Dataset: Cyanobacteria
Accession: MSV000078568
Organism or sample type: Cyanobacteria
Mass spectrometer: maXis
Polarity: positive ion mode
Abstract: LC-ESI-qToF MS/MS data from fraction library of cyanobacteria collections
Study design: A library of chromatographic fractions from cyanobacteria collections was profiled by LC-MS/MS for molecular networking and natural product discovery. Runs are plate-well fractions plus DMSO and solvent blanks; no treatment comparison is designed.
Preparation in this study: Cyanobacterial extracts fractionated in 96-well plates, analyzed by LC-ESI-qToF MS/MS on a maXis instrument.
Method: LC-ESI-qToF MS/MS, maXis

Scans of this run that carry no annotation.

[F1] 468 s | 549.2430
(173.099, 5)
(295.221, 5)
(355.266, 5)
(421.237, 8)
(433.198, 10)
(449.239, 6)
(449.267, 6)
(462.194, 8)
(475.249, 6)
(493.254, 14)
(494.266, 6)
(521.256, 12)
(522.259, 13)
(523.279, 11)
(533.258, 6)
(534.262, 6)
(547.335, 6)
(549.249, 100)

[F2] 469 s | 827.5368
(105.073, 7)
(142.938, 8)
(158.975, 8)
(178.894, 7)
(243.087, 8)
(313.274, 18)
(381.332, 7)
(427.083, 8)
(497.308, 10)
(498.306, 11)
(571.299, 9)
(672.672, 7)
(702.700, 7)
(770.461, 7)
(824.535, 8)
(825.452, 8)
(825.533, 30)
(827.546, 100)

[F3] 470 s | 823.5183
(114.093, 27)
(125.092, 22)
(226.957, 24)
(239.236, 34)
(314.277, 25)
(335.241, 24)
(353.229, 38)
(473.786, 25)
(497.121, 22)
(497.306, 100)
(507.413, 23)
(535.316, 22)
(571.304, 33)
(572.318, 24)
(706.397, 26)
(733.518, 23)
(765.305, 23)
(823.527, 65)

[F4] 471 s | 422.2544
(157.010, 8)
(174.987, 8)
(180.101, 9)
(183.102, 8)
(251.093, 20)
(257.117, 7)
(270.185, 8)
(294.008, 8)
(294.142, 15)
(296.144, 8)
(351.182, 8)
(352.195, 9)
(355.191, 8)
(355.297, 8)
(369.193, 20)
(370.211, 7)
(399.670, 7)
(422.261, 100)

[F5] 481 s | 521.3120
(111.044, 15)
(174.025, 9)
(220.937, 8)
(235.139, 10)
(263.159, 8)
(303.073, 8)
(305.120, 8)
(321.211, 9)
(323.140, 8)
(323.254, 8)
(406.874, 8)
(442.483, 11)
(452.382, 9)
(467.557, 10)
(472.898, 9)
(478.127, 9)
(511.279, 8)
(521.316, 100)

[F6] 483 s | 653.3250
(135.049, 7)
(157.054, 7)
(242.941, 6)
(413.730, 7)
(465.232, 14)
(518.839, 8)
(552.287, 8)
(558.412, 8)
(566.295, 17)
(567.291, 8)
(579.298, 14)
(582.308, 8)
(607.323, 14)
(608.340, 6)
(609.334, 11)
(625.302, 10)
(650.446, 10)
(653.332, 100)

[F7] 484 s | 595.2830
(166.055, 10)
(232.935, 9)
(324.891, 9)
(407.221, 13)
(412.371, 9)
(480.170, 10)
(480.249, 11)
(493.215, 12)
(508.251, 15)
(509.243, 14)
(515.396, 9)
(523.249, 10)
(539.267, 15)
(540.271, 14)
(549.384, 10)
(567.294, 14)
(580.875, 10)
(595.290, 100)

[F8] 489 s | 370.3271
(97.102, 15)
(106.088, 33)
(107.086, 10)
(128.073, 14)
(147.115, 12)
(186.100, 10)
(256.096, 9)
(265.245, 10)
(281.179, 10)
(303.128, 13)
(313.082, 11)
(326.108, 10)
(330.250, 12)
(338.306, 100)
(339.306, 20)
(352.325, 26)
(354.977, 10)
(368.357, 11)

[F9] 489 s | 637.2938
(158.963, 7)
(278.891, 6)
(392.316, 9)
(461.236, 6)
(487.257, 7)
(488.203, 7)
(517.261, 11)
(518.739, 6)
(519.015, 6)
(533.253, 8)
(546.256, 8)
(547.273, 6)
(547.366, 6)
(561.250, 100)
(562.252, 41)
(563.264, 21)
(634.342, 6)
(637.302, 99)

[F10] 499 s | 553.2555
(112.048, 6)
(147.116, 6)
(214.077, 6)
(220.932, 6)
(253.179, 6)
(268.265, 6)
(325.236, 6)
(351.328, 6)
(389.248, 6)
(419.179, 8)
(463.225, 6)
(485.775, 6)
(508.228, 6)
(549.579, 6)
(550.612, 6)
(551.225, 7)
(551.273, 22)
(553.257, 100)

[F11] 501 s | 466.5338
(127.998, 7)
(129.862, 7)
(265.962, 7)
(267.177, 6)
(288.922, 6)
(359.219, 7)
(360.680, 8)
(372.151, 7)
(393.278, 7)
(406.665, 8)
(413.151, 7)
(431.361, 6)
(450.500, 10)
(454.725, 8)
(455.442, 11)
(458.249, 9)
(463.465, 7)
(466.535, 100)

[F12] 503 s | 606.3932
(468.137, 14)
(496.911, 15)
(504.243, 20)
(513.220, 18)
(531.238, 56)
(532.238, 25)
(549.253, 28)
(550.254, 28)
(559.235, 100)
(560.238, 21)
(577.247, 18)
(585.746, 15)
(591.261, 73)
(592.263, 25)
(603.411, 15)
(603.944, 16)
(604.445, 20)
(606.396, 27)
